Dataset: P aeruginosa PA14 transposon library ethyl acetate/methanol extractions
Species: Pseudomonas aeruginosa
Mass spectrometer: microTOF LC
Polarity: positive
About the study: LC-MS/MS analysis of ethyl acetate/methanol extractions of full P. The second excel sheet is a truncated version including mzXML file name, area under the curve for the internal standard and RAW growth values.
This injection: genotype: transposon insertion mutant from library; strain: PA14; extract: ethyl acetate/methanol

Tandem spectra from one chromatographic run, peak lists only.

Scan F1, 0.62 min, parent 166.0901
>50% at m/z 103.055	120.082.
<15% at m/z 77.038	79.053	91.053	93.068	95.049	102.045	104.057	105.045	107.048	118.065	119.071	121.083.

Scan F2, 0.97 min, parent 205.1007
>50% at m/z 146.059.
15-50% at m/z 117.064	118.068	130.063	132.075	143.074	144.084	159.092	188.072.
<15% at m/z 115.053	119.065	131.059	142.065	160.086	161.086	170.054	183.962	189.081.

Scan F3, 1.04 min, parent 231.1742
>50% at m/z 86.095.
15-50% at m/z 70.064.
<15% at m/z 52.932	71.068	72.085	73.084	84.043	87.097	150.069	164.036	190.953.

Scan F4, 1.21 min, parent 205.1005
>50% at m/z 118.064	146.060.
15-50% at m/z 115.052	117.056	132.082	142.061	143.071	147.060	170.060.
<15% at m/z 89.041	91.052	116.066	119.072	129.047	130.064	131.073	141.049	144.086	145.081	159.091	188.081.

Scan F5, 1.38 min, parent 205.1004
>50% at m/z 118.066	146.059.
15-50% at m/z 115.052	117.059	130.064	132.078	142.067	143.074	144.081	147.063	159.091	170.062	171.065	188.073.
<15% at m/z 90.976	91.049	99.051	119.080	131.066	145.082	155.060	160.074.

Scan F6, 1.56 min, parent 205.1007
>50% at m/z 143.072	146.060.
15-50% at m/z 91.055	117.058	118.065	142.063	144.081	147.060.
<15% at m/z 92.043	110.075	115.054	116.053	119.074	127.062	128.048	129.045	130.062	132.080	145.075	159.092	170.060	188.069.

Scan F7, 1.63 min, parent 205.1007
>50% at m/z 118.066	143.072	146.059.
15-50% at m/z 115.054	117.059	130.066	142.066	144.080	188.070.
<15% at m/z 91.053	116.058	119.070	131.071	132.080	133.079	141.059	145.078	147.064	159.092	170.061	171.063	189.072.

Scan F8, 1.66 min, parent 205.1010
>50% at m/z 118.065	143.073	146.060.
15-50% at m/z 91.053	115.055	117.063	130.065	142.065	144.080	170.060	188.073.
<15% at m/z 105.069	116.059	119.071	131.069	132.082	133.085	145.078	147.062	159.091	160.087	171.066.

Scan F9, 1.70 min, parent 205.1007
>50% at m/z 118.066	143.071	146.059.
15-50% at m/z 115.053	117.060	130.066	142.065	144.079	159.093	170.059	188.072.
<15% at m/z 91.054	103.051	116.054	119.069	132.082	141.057	145.081	147.064	155.060	160.105	189.073.

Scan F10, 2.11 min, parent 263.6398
>50% at m/z 110.072	227.118.
15-50% at m/z 70.063	84.041	111.068	166.059.
<15% at m/z 83.058	86.096	95.060	112.084	120.079	130.105	143.114	147.113	156.077	186.078	209.104	217.152	233.131	237.094	244.161	245.142.

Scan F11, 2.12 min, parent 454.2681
>50% at m/z 215.139.
<15% at m/z 112.077	113.071	116.068	129.104	152.067	180.081	209.094	210.100	216.144	226.119	240.123	244.117	251.160	254.153	261.122	276.190	294.163	297.166	323.190	335.034	377.186.

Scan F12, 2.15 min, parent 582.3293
>50% at m/z 129.102	215.140.
15-50% at m/z 216.143	240.126	343.234	351.166	368.194	465.248	582.324.
<15% at m/z 84.043	84.080	181.067	183.146	227.108	239.150	261.095	325.237	344.237	352.164	369.202	483.259	565.291.
